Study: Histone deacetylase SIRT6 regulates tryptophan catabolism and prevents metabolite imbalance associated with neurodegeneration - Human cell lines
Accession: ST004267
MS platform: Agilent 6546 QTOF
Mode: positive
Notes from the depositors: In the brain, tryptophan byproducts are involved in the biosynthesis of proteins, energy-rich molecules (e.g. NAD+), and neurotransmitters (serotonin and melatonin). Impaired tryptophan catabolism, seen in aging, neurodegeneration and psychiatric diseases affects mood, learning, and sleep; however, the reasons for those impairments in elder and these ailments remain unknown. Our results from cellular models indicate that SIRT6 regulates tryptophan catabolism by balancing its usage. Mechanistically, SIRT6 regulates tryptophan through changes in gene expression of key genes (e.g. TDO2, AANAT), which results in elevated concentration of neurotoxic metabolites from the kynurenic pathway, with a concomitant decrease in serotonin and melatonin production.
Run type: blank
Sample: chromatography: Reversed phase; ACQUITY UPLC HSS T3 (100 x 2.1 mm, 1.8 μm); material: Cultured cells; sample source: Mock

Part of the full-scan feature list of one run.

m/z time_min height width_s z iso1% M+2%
151.986 19.20 9.1e3 81 - - -
318.886 19.20 9.0e3 50 - - -
201.991 19.22 1.6e4 73 - - -
185.987 19.22 1.5e4 73 - - -
176.972 19.22 1.5e4 109 - - -
200.422 19.22 1.0e4 41 - - -
304.891 19.24 4.9e4 66 1 15 -
148.473 19.24 1.7e4 53 - - -
404.815 19.24 1.3e4 51 - - -
77.999 19.26 1.1e4 49 - - -
127.961 19.28 2.4e4 50 - - -
72.937 19.31 3.3e4 81 - - -
348.946 19.31 1.3e4 84 - - -
133.972 19.31 1.3e4 59 - - -
100.932 19.31 1.0e4 58 - - -
112.979 19.31 1.0e4 58 - - -
276.896 19.33 2.1e4 61 1 13 -
149.955 19.33 2.1e4 100 - - -
91.511 19.33 1.1e4 113 - - -
97.932 19.35 1.2e4 61 - - -
127.457 19.39 4.1e4 60 - - -
168.016 19.39 9.2e3 99 - - -
124.956 19.41 1.3e4 74 - - -
187.983 19.47 9.0e3 68 - - -
138.480 19.53 1.9e4 68 - - -
337.433 19.56 1.3e4 99 2 33 -
303.883 19.66 1.6e4 128 - - -
350.932 19.79 9.6e3 117 - - -
90.513 20.81 9.7e3 18 - - -
